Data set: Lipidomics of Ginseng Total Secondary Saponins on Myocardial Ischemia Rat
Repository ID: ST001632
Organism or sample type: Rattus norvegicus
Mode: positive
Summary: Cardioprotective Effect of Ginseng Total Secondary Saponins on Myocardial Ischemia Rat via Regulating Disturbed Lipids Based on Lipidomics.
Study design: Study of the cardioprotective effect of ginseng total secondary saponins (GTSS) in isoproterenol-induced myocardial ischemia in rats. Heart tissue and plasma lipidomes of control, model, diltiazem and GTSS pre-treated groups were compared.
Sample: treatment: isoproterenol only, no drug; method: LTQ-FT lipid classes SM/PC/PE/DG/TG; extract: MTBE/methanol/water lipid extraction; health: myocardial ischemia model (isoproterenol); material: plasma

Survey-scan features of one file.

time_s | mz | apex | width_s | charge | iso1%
732 | 832.585 | 2.0e5 | 5 | 1 | 50
732 | 706.538 | 4.6e4 | 4 | - | -
732 | 703.536 | 3.1e4 | 5 | 1 | 64
733 | 904.591 | 4.2e5 | 4 | 1 | 51
734 | 729.590 | 1.1e5 | 4 | - | -
735 | 808.585 | 3.0e5 | 13 | 1 | 65
735 | 732.553 | 8.9e4 | 4 | - | -
736 | 767.562 | 3.0e5 | 17 | 1 | 27
736 | 762.528 | 2.6e5 | 16 | - | -
736 | 749.532 | 1.6e5 | 16 | 1 | 35
736 | 783.627 | 2.1e4 | 6 | - | -
737 | 782.568 | 3.8e6 | 5 | 1 | 45
740 | 758.568 | 4.0e6 | 7 | 1 | 45
742 | 763.531 | 9.7e4 | 15 | - | -
742 | 758.625 | 2.6e4 | 8 | - | -
743 | 717.590 | 5.0e4 | 4 | - | -
745 | 784.584 | 1.1e6 | 6 | 1 | 48
745 | 766.559 | 6.6e5 | 17 | - | -
745 | 577.519 | 2.0e5 | 17 | - | -
748 | 796.585 | 1.4e5 | 5 | 1 | 56
748 | 578.522 | 9.7e4 | 6 | - | -
749 | 768.590 | 3.3e5 | 5 | 1 | 45
749 | 834.600 | 2.8e6 | 6 | 1 | 51
749 | 417.300 | 7.7e4 | 5 | 2 | 40
750 | 772.585 | 2.0e5 | 6 | 1 | 43
752 | 794.606 | 2.2e5 | 5 | 1 | 49
752 | 744.590 | 7.0e4 | 3 | - | -
753 | 679.511 | 4.7e4 | 6 | - | -
754 | 734.569 | 1.2e6 | 5 | 1 | 39
754 | 731.606 | 5.8e5 | 4 | 1 | 48
756 | 836.617 | 3.2e5 | 5 | 1 | 48
757 | 760.585 | 1.6e6 | 6 | 1 | 47
758 | 810.600 | 6.0e6 | 5 | 1 | 47
758 | 405.300 | 1.7e5 | 5 | - | -
758 | 832.582 | 5.2e4 | 4 | - | -
761 | 786.600 | 4.1e6 | 6 | 1 | 47
766 | 718.537 | 2.6e6 | 10 | 1 | 39
766 | 812.616 | 6.7e5 | 8 | 1 | 52
766 | 577.519 | 7.9e4 | 5 | 1 | 60
766 | 719.516 | 2.7e4 | 7 | - | -
768 | 720.590 | 9.6e4 | 5 | 1 | 47
768 | 774.601 | 5.7e4 | 5 | - | -
768 | 794.606 | 5.4e4 | 5 | - | -
769 | 746.605 | 1.9e5 | 5 | 1 | 46
769 | 718.513 | 5.5e4 | 10 | - | -
769 | 718.577 | 2.7e4 | 9 | - | -
770 | 838.632 | 2.7e5 | 5 | 1 | 51
770 | 800.616 | 2.0e5 | 5 | 1 | 48
770 | 796.621 | 1.3e5 | 5 | - | -
770 | 577.519 | 7.7e4 | 5 | - | -
770 | 740.519 | 4.3e4 | 10 | - | -
771 | 718.464 | 1.9e4 | 8 | - | -
772 | 772.621 | 4.0e4 | 5 | - | -
773 | 782.569 | 5.4e4 | 12 | - | -
775 | 762.600 | 7.7e5 | 5 | 1 | 47
775 | 784.584 | 2.6e4 | 7 | - | -
777 | 788.616 | 1.2e6 | 6 | 1 | 49
777 | 759.637 | 1.5e5 | 5 | 1 | 48
778 | 785.653 | 3.4e5 | 8 | 1 | 45
779 | 811.668 | 1.2e6 | 6 | 1 | 53
779 | 814.631 | 2.4e5 | 7 | 1 | 42
779 | 405.834 | 2.9e4 | 4 | - | -
780 | 812.603 | 2.0e4 | 14 | - | -
781 | 833.650 | 4.3e4 | 6 | 1 | 59
781 | 840.648 | 3.4e4 | 5 | - | -
781 | 824.653 | 2.9e4 | 4 | - | -
782 | 636.556 | 4.7e4 | 6 | - | -
782 | 834.601 | 3.2e4 | 8 | - | -
782 | 783.572 | 2.2e4 | 37 | - | -
783 | 758.569 | 1.1e5 | 12 | 1 | 43
783 | 766.559 | 4.8e4 | 14 | - | -
783 | 806.569 | 2.4e4 | 11 | - | -
784 | 776.616 | 2.4e4 | 5 | - | -
785 | 762.527 | 2.6e4 | 13 | - | -
786 | 638.572 | 9.5e4 | 6 | - | -
787 | 773.653 | 5.9e4 | 5 | - | -
787 | 850.668 | 2.0e4 | 4 | - | -
787 | 696.538 | 1.7e4 | 12 | - | -
787 | 810.625 | 1.2e4 | 8 | - | -
789 | 680.480 | 4.8e5 | 5 | 1 | 44
789 | 701.493 | 3.4e4 | 7 | - | -
789 | 814.577 | 3.2e4 | 11 | - | -
790 | 663.453 | 4.3e5 | 5 | 1 | 49
790 | 799.668 | 2.3e5 | 7 | 1 | 49
790 | 731.491 | 2.0e5 | 7 | 1 | 62
790 | 723.511 | 8.2e4 | 5 | 1 | 39
790 | 764.573 | 5.2e4 | 5 | - | -
791 | 905.681 | 1.6e4 | 8 | - | -
794 | 790.632 | 1.4e5 | 5 | 1 | 52
794 | 780.589 | 2.1e4 | 5 | - | -
795 | 816.647 | 6.2e4 | 6 | 1 | 51
795 | 577.519 | 1.9e4 | 8 | - | -
796 | 406.842 | 1.2e5 | 6 | 2 | 38
797 | 813.683 | 3.5e6 | 6 | 1 | 49
797 | 851.640 | 2.1e4 | 6 | - | -
797 | 406.848 | 1.8e4 | 3 | - | -
798 | 787.669 | 9.7e5 | 5 | 1 | 47
798 | 835.666 | 1.0e5 | 10 | 1 | 51
798 | 868.679 | 5.1e4 | 5 | - | -
798 | 842.664 | 3.8e4 | 6 | - | -
798 | 834.601 | 2.3e4 | 14 | - | -
799 | 809.650 | 3.5e4 | 6 | 1 | 58
799 | 839.700 | 2.8e4 | 5 | - | -
802 | 936.706 | 5.1e4 | 5 | 1 | 76
805 | 815.703 | 5.4e4 | 6 | 1 | 64
807 | 852.683 | 1.8e4 | 4 | - | -
807 | 566.382 | 1.5e4 | 14 | - | -
807 | 696.538 | 1.3e4 | 6 | - | -
808 | 801.684 | 1.2e6 | 6 | 1 | 48
808 | 827.700 | 9.5e4 | 7 | 1 | 53
808 | 400.842 | 3.1e4 | 5 | - | -
808 | 807.572 | 1.2e4 | 11 | - | -
809 | 823.666 | 8.1e4 | 6 | 1 | 45
810 | 808.584 | 1.4e4 | 10 | - | -
811 | 905.679 | 1.3e4 | 7 | - | -
813 | 620.561 | 6.3e4 | 6 | 1 | 43
813 | 577.519 | 1.7e4 | 8 | - | -
814 | 701.494 | 2.8e4 | 8 | - | -
814 | 814.577 | 2.7e4 | 8 | - | -
816 | 705.501 | 3.4e4 | 5 | - | -
816 | 722.527 | 3.3e4 | 7 | - | -
816 | 773.539 | 2.7e4 | 5 | - | -
817 | 870.695 | 3.4e4 | 7 | - | -
818 | 647.459 | 4.1e4 | 6 | - | -
818 | 837.682 | 1.3e5 | 8 | 1 | 53
818 | 841.715 | 1.2e5 | 7 | 1 | 53
819 | 815.699 | 3.1e6 | 6 | 1 | 48
819 | 407.850 | 8.8e4 | 5 | 2 | 46
820 | 993.771 | 3.9e4 | 6 | - | -
821 | 994.775 | 4.1e4 | 5 | - | -
821 | 815.795 | 1.1e4 | 5 | - | -
822 | 648.629 | 5.6e4 | 7 | 1 | 35
822 | 630.618 | 2.4e4 | 6 | - | -
824 | 812.697 | 4.7e4 | 5 | - | -
825 | 777.418 | 2.1e4 | 6 | - | -
828 | 596.561 | 1.8e4 | 6 | - | -
828 | 817.719 | 1.7e4 | 4 | - | -
828 | 566.382 | 1.0e4 | 14 | - | -
828 | 679.488 | 9.1e3 | 7 | - | -
829 | 810.626 | 1.4e4 | 7 | - | -
830 | 829.715 | 3.1e5 | 7 | 1 | 49
830 | 622.577 | 1.6e5 | 6 | 1 | 48
830 | 851.698 | 4.0e4 | 6 | - | -
830 | 627.532 | 3.4e4 | 6 | - | -
830 | 643.506 | 3.3e4 | 6 | 1 | 59
830 | 668.655 | 3.3e4 | 6 | 1 | 52
830 | 794.603 | 1.3e4 | 14 | - | -
831 | 719.541 | 3.6e4 | 24 | - | -
831 | 760.585 | 1.5e4 | 14 | - | -
833 | 636.629 | 7.8e4 | 6 | 1 | 49
833 | 618.618 | 2.7e4 | 5 | - | -
834 | 990.755 | 2.6e4 | 7 | 1 | 78
834 | 577.519 | 1.4e4 | 15 | - | -
835 | 706.613 | 8.8e3 | 6 | - | -
836 | 740.520 | 1.6e4 | 11 | - | -
836 | 762.528 | 1.6e4 | 17 | - | -
837 | 940.739 | 1.4e5 | 7 | 1 | 72
837 | 945.695 | 2.0e4 | 5 | - | -
837 | 961.668 | 1.7e4 | 5 | - | -
837 | 767.562 | 1.1e4 | 19 | - | -
839 | 760.585 | 1.2e4 | 8 | - | -
840 | 1016.770 | 3.0e4 | 4 | 1 | 65
840 | 958.750 | 2.3e4 | 6 | - | -
841 | 971.710 | 3.8e4 | 6 | - | -
841 | 966.755 | 4.3e5 | 6 | 1 | 70
841 | 987.684 | 3.2e4 | 5 | - | -
842 | 650.627 | 1.1e4 | 8 | - | -
844 | 650.644 | 2.8e5 | 6 | 1 | 40
844 | 672.626 | 3.7e4 | 6 | 1 | 40
844 | 843.732 | 3.7e4 | 8 | 1 | 39
845 | 632.634 | 1.1e5 | 6 | 1 | 45
845 | 812.655 | 6.9e4 | 6 | 1 | 64
847 | 992.770 | 4.6e5 | 7 | 1 | 72
847 | 1013.701 | 3.0e4 | 6 | - | -
848 | 997.725 | 3.1e4 | 6 | - | -
848 | 993.727 | 1.2e4 | 6 | - | -
849 | 916.740 | 4.1e4 | 12 | 1 | 74
850 | 934.749 | 2.5e4 | 6 | - | -
853 | 664.660 | 6.9e4 | 6 | - | -
853 | 762.528 | 1.6e4 | 10 | - | -
854 | 942.755 | 5.6e5 | 6 | 1 | 67
854 | 947.710 | 4.8e4 | 5 | 1 | 70
854 | 963.684 | 4.1e4 | 6 | 1 | 50
854 | 646.650 | 2.0e4 | 5 | - | -
854 | 943.715 | 9.6e3 | 7 | - | -
855 | 995.790 | 6.7e4 | 6 | - | -
859 | 989.700 | 5.1e4 | 6 | 1 | 66
859 | 1019.782 | 3.4e4 | 5 | - | -
859 | 484.385 | 1.4e4 | 8 | - | -
860 | 968.770 | 7.4e5 | 7 | 1 | 67
860 | 973.725 | 5.6e4 | 6 | 1 | 64
860 | 910.749 | 1.9e4 | 6 | - | -
862 | 918.755 | 3.7e5 | 11 | 1 | 64
862 | 964.900 | 3.5e4 | 5 | - | -
864 | 923.710 | 3.1e4 | 6 | - | -
865 | 892.739 | 7.0e4 | 10 | 1 | 69
865 | 921.764 | 1.4e4 | 9 | - | -
866 | 994.786 | 2.8e5 | 6 | 1 | 67
866 | 731.490 | 9.8e3 | 12 | - | -
868 | 939.684 | 1.9e4 | 9 | - | -
